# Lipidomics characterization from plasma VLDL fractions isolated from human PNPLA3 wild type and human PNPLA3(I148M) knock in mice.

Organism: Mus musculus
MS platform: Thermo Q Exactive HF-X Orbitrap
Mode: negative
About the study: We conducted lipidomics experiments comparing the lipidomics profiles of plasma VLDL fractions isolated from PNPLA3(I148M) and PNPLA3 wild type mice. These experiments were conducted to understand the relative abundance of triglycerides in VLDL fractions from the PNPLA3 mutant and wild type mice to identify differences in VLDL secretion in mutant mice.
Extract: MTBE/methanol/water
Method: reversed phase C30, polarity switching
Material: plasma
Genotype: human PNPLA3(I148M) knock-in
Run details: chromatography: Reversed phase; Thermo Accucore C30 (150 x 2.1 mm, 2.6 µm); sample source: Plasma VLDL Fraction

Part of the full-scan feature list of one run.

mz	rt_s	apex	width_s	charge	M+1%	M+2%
245.989	362	6.1e4	12	-	-	-
376.068	362	5.9e4	10	-	-	-
838.948	362	5.0e4	23	-	-	-
472.912	363	5.6e4	9	-	-	-
576.883	364	6.3e4	10	-	-	-
248.830	365	8.2e4	35	-	-	-
508.892	365	5.3e4	11	-	-	-
236.930	366	9.1e4	25	-	-	-
357.091	366	7.1e4	20	-	-	-
227.028	366	6.0e4	4	-	-	-
248.944	368	1.9e5	8	-	-	-
532.931	368	5.7e4	8	-	-	-
230.042	369	5.0e4	6	-	-	-
212.965	370	9.8e4	9	-	-	-
490.858	370	7.0e4	12	-	-	-
668.842	370	6.7e4	15	-	-	-
225.796	370	5.5e4	8	-	-	-
247.795	371	7.3e4	12	-	-	-
331.973	371	7.1e4	8	-	-	-
235.919	373	5.9e4	44	-	-	-
233.931	374	2.1e5	6	-	-	-
249.002	374	2.0e5	8	-	-	-
348.859	374	1.6e5	5	-	-	-
236.930	374	1.3e5	8	-	-	-
250.981	374	1.1e5	36	-	-	-
227.907	374	1.0e5	15	-	-	-
548.883	374	6.2e4	18	-	-	-
522.910	375	6.6e4	20	-	-	-
239.067	375	6.2e4	8	-	-	-
227.028	375	5.2e4	8	-	-	-
634.881	376	6.8e4	6	-	-	-
346.997	376	6.5e4	14	-	-	-
356.914	377	6.7e4	43	-	-	-
690.784	378	6.1e4	12	-	-	-
390.822	378	5.9e4	9	-	-	-
492.856	378	8.7e4	137	-	-	-
250.160	379	6.0e4	24	-	-	-
284.943	380	6.6e4	4	-	-	-
242.177	381	7.2e4	12	-	-	-
452.924	382	6.9e4	16	-	-	-
376.068	383	1.0e5	10	-	-	-
249.214	383	9.4e4	7	-	-	-
301.527	386	5.9e4	18	-	-	-
544.849	386	5.2e4	4	-	-	-
225.908	387	5.5e4	12	-	-	-
598.922	389	7.4e4	11	-	-	-
576.882	390	1.3e5	8	-	-	-
311.169	390	1.1e5	58	-	-	-
522.910	390	9.1e4	30	-	-	-
619.870	390	9.0e4	18	-	-	-
504.877	390	7.1e4	8	-	-	-
294.179	390	5.8e4	6	-	-	-
610.843	391	1.6e5	4	-	-	-
383.080	391	1.0e5	6	-	-	-
376.068	391	8.7e4	19	-	-	-
346.860	391	8.5e4	47	-	-	-
480.961	391	7.9e4	22	-	-	-
566.893	391	6.7e4	11	-	-	-
573.891	391	5.7e4	9	-	-	-
230.041	391	5.4e4	12	-	-	-
624.859	392	1.9e5	32	-	-	-
607.852	392	9.3e4	16	-	-	-
506.872	392	7.7e4	37	-	-	-
471.943	392	7.6e4	10	-	-	-
530.934	392	5.9e4	4	-	-	-
554.939	393	8.7e4	72	-	-	-
600.919	393	8.6e4	15	-	-	-
561.877	393	7.8e4	9	-	-	-
587.906	393	7.5e4	21	-	-	-
532.932	393	5.1e4	7	-	-	-
331.973	394	8.5e4	12	-	-	-
239.903	394	6.4e4	7	-	-	-
346.997	394	6.3e4	7	-	-	-
227.028	394	6.0e4	6	-	-	-
576.814	394	6.0e4	10	-	-	-
311.048	394	5.4e4	6	-	-	-
492.856	394	9.8e4	91	-	-	-
250.160	394	7.7e4	18	-	-	-
245.989	394	6.6e4	9	-	-	-
256.955	395	8.4e4	5	-	-	-
605.855	395	5.8e4	17	-	-	-
550.945	396	1.5e5	65	-	-	-
844.948	396	1.1e5	27	-	-	-
668.842	396	1.1e5	65	-	-	-
346.885	396	8.9e4	16	-	-	-
242.177	396	7.7e4	44	-	-	-
460.892	397	8.6e4	29	-	-	-
490.859	397	8.4e4	50	-	-	-
232.932	397	7.0e4	6	-	-	-
572.822	397	6.7e4	12	-	-	-
574.818	397	5.3e4	7	-	-	-
224.978	398	1.3e5	36	-	-	-
514.922	398	9.9e4	87	-	-	-
354.302	398	8.4e4	6	-	-	-
534.867	398	5.9e4	10	-	-	-
514.894	399	8.7e4	16	-	-	-
500.906	400	1.3e5	19	-	-	-
540.924	401	1.1e5	15	-	-	-
690.784	401	8.9e4	94	-	-	-
249.220	401	6.0e4	5	-	-	-
